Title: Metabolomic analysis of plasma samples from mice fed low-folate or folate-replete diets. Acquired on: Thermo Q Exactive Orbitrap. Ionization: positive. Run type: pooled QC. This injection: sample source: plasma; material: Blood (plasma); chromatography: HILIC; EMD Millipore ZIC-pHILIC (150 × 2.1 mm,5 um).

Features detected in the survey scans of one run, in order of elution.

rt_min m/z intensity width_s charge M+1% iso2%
8.44 107.083 4.7e5 16 - - -
8.44 203.103 3.5e5 15 - - -
8.44 929.237 3.3e5 11 - - -
8.44 626.413 2.3e5 13 - - -
8.44 680.011 2.1e5 13 - - -
8.44 150.027 1.8e5 19 - - -
8.46 708.325 8.0e5 27 - - -
8.46 181.033 6.3e5 12 - - -
8.46 271.092 5.8e5 11 - - -
8.46 873.228 5.1e5 21 - - -
8.46 139.050 4.4e5 13 - - -
8.46 188.103 3.1e5 12 - - -
8.46 714.470 3.1e5 11 - - -
8.46 681.947 3.0e5 14 - - -
8.46 675.898 3.0e5 8 - - -
8.46 313.176 2.1e5 9 - - -
8.48 90.055 8.7e5 11 - - -
8.48 127.050 3.9e5 12 - - -
8.48 988.587 3.4e5 22 - - -
8.48 787.762 3.4e5 12 - - -
8.48 750.440 3.1e5 13 - - -
8.48 781.560 3.1e5 12 - - -
8.48 710.783 2.9e5 12 - - -
8.48 710.877 2.2e5 21 - - -
8.48 126.091 1.7e5 6 - - -
8.50 203.015 7.7e5 13 - - -
8.50 714.235 3.0e5 9 - - -
8.50 874.753 2.7e5 11 - - -
8.50 233.063 2.6e5 7 - - -
8.50 346.161 2.5e5 12 - - -
8.50 645.471 2.4e5 9 - - -
8.50 826.545 1.6e5 9 - - -
8.52 317.174 1.2e6 18 - - -
8.52 744.585 6.9e5 11 - - -
8.52 262.128 6.0e5 9 - - -
8.52 781.613 4.8e5 15 - - -
8.52 219.027 3.7e5 12 - - -
8.52 750.195 3.5e5 7 - - -
8.52 671.176 2.4e5 9 - - -
8.52 215.139 2.1e5 15 - - -
8.52 780.554 2.1e5 5 - - -
8.52 257.149 1.9e5 26 - - -
8.54 134.081 8.8e5 12 - - -
8.54 148.097 7.6e5 12 - - -
8.54 744.679 5.4e5 12 - - -
8.54 744.870 5.3e5 8 - - -
8.54 750.142 4.5e5 8 - - -
8.54 176.128 3.4e5 12 - - -
8.54 651.144 2.0e5 8 - - -
8.56 239.139 7.1e5 80 - - -
8.56 743.542 5.6e5 8 - - -
8.56 781.860 4.2e5 9 - - -
8.56 750.394 4.2e5 6 - - -
8.56 874.574 3.9e5 15 - - -
8.56 193.134 2.0e5 14 - - -
8.56 853.432 1.8e5 11 - - -
8.58 212.084 9.1e5 23 - - -
8.58 744.728 6.2e5 9 - - -
8.58 669.179 5.7e5 20 - - -
8.58 247.140 3.6e5 11 - - -
8.58 679.881 3.0e5 7 - - -
8.58 749.841 2.8e5 8 2 100 -
8.58 126.895 2.4e5 9 - - -
8.58 318.938 2.3e5 5 - - -
8.58 369.351 1.5e5 9 - - -
8.58 129.066 1.4e5 9 - - -
8.60 163.060 1.1e6 9 - - -
8.60 212.087 9.1e5 27 - - -
8.60 159.051 4.5e5 6 - - -
8.60 874.694 3.6e5 9 - - -
8.60 295.129 2.9e5 9 - - -
8.60 844.312 2.7e5 7 - - -
8.60 385.003 1.7e5 8 - - -
8.62 212.177 3.7e5 15 - - -
8.62 169.036 3.5e5 9 - - -
8.62 205.118 3.3e5 20 - - -
8.62 829.120 3.0e5 8 - - -
8.62 322.106 2.9e5 10 - - -
8.62 814.626 1.6e5 6 - - -
8.62 313.175 1.5e5 9 - - -
8.64 380.048 1.2e6 10 1 12 -
8.64 313.983 5.5e5 9 - - -
8.64 187.108 3.7e5 16 - - -
8.64 781.661 3.6e5 16 - - -
8.64 248.113 3.5e5 12 - - -
8.64 750.248 3.3e5 18 - - -
8.64 989.144 1.8e5 12 - - -
8.64 790.835 1.7e5 8 - - -
8.64 114.055 1.6e5 9 - - -
8.68 379.051 3.3e5 8 - - -
8.70 715.062 8.4e5 8 - - -
8.70 717.060 4.5e5 10 - - -
8.70 285.047 3.9e5 7 - - -
8.70 749.893 2.8e5 12 - - -
8.70 276.074 1.7e5 6 - - -
8.72 338.050 1.1e6 8 - - -
8.72 713.065 1.0e6 8 - - -
8.72 711.068 8.8e5 8 - - -
8.72 340.047 8.5e5 8 - - -
8.72 446.053 7.8e5 8 - - -
8.72 444.056 7.4e5 8 - - -
8.72 499.056 6.3e5 8 - - -
8.72 497.059 5.9e5 8 - - -
8.72 336.053 5.3e5 7 - - -
8.72 448.050 5.2e5 7 - - -
8.72 501.053 4.9e5 8 - - -
8.72 177.043 4.3e5 8 - - -
8.72 342.044 4.0e5 6 - - -
8.72 709.070 3.9e5 9 - - -
8.72 393.050 3.7e5 7 - - -
8.72 719.055 3.7e5 7 - - -
8.72 179.041 3.7e5 7 - - -
8.72 391.053 2.9e5 7 - - -
8.72 442.059 2.8e5 7 - - -
8.72 283.049 2.6e5 7 - - -
8.72 833.213 2.5e5 8 - - -
8.72 874.807 2.4e5 7 - - -
8.72 287.044 2.4e5 8 - - -
8.72 450.047 1.9e5 6 - - -
8.73 490.120 8.0e5 9 - - -
8.73 127.039 5.8e5 8 - - -
8.73 144.066 5.6e5 10 - - -
8.73 333.098 4.0e5 6 - - -
8.73 212.112 1.9e5 13 - - -
8.75 162.076 9.3e5 9 - - -
8.75 234.097 8.3e5 7 - - -
8.75 822.907 5.2e5 10 - - -
8.75 489.123 5.1e5 8 - - -
8.75 97.028 5.1e5 6 - - -
8.75 743.740 4.1e5 9 - - -
8.75 287.129 4.0e5 7 - - -
8.75 294.135 2.7e5 14 - - -
8.75 204.087 2.3e5 7 - - -
8.75 315.088 2.1e5 7 - - -
8.77 323.000 7.5e5 5 - - -
8.77 213.094 6.7e5 31 - - -
8.77 929.240 4.4e5 8 - - -
8.79 495.076 1.2e6 7 - - -
8.79 743.591 8.0e5 7 - - -
8.79 789.617 7.3e5 40 - - -
8.79 494.079 7.2e5 6 - - -
8.79 383.115 7.2e5 6 - - -
8.79 274.090 7.0e5 6 - - -
8.79 304.100 6.7e5 8 - - -
8.79 219.134 5.3e5 5 - - -
8.79 219.027 5.2e5 6 - - -
8.79 130.050 2.8e5 14 - - -
8.81 406.078 6.4e5 10 - - -
8.81 218.150 5.8e5 9 - - -
8.81 487.182 3.8e5 9 - - -
8.81 189.123 3.4e5 9 - - -
8.81 716.148 2.8e5 16 - - -
8.83 602.189 1.1e6 6 - - -
8.83 84.044 5.3e5 9 - - -
8.83 385.003 4.0e5 9 - - -
8.83 308.114 4.0e5 6 - - -
8.85 743.691 1.1e6 6 - - -
8.85 822.802 9.6e5 6 - - -
8.85 125.000 9.5e5 5 - - -
8.87 823.067 7.9e5 8 - - -
8.87 822.960 7.7e5 29 - - -
8.87 708.373 7.3e5 13 - - -
8.87 970.586 5.5e5 9 - - -
8.89 743.491 1.0e6 8 - - -
8.89 258.092 7.2e5 5 - - -
8.91 751.443 8.0e5 7 - - -
8.91 874.632 6.7e5 12 - - -
8.91 829.116 4.6e5 12 - - -
8.93 187.070 1.1e6 10 - - -
8.93 468.141 9.7e5 12 - - -
8.93 445.163 8.4e5 16 - - -
8.93 714.468 7.1e5 7 - - -
8.93 781.961 6.1e5 17 - - -
8.93 98.984 5.2e5 10 - - -
8.93 86.096 4.6e5 12 - - -
8.93 82.052 4.4e5 22 - - -
8.95 968.805 1.1e6 12 - - -
8.95 710.739 6.6e5 22 - - -
8.95 367.164 5.8e5 13 - - -
8.97 787.711 1.0e6 15 - - -
8.97 829.222 7.3e5 25 - - -
8.97 787.912 6.7e5 13 - - -
8.97 135.096 6.0e5 13 - - -
8.98 711.012 9.7e5 6 - - -
8.98 258.218 9.6e5 16 - - -
8.98 284.106 8.0e5 14 - - -
8.98 87.079 7.1e5 10 - - -
8.98 708.419 7.1e5 13 - - -
8.98 749.945 6.5e5 15 - - -
8.98 747.244 6.2e5 9 - - -
8.98 361.087 5.0e5 14 - - -
9.00 750.487 1.2e6 18 - - -
9.00 258.092 8.9e5 6 - - -
9.00 258.002 8.8e5 15 - - -
9.00 72.055 8.0e5 14 - - -
9.00 221.018 7.4e5 13 - - -
9.00 743.542 6.0e5 16 - - -
9.00 715.757 5.9e5 8 - - -
9.00 173.154 3.2e5 38 - - -
9.02 112.087 9.8e5 116 - - -
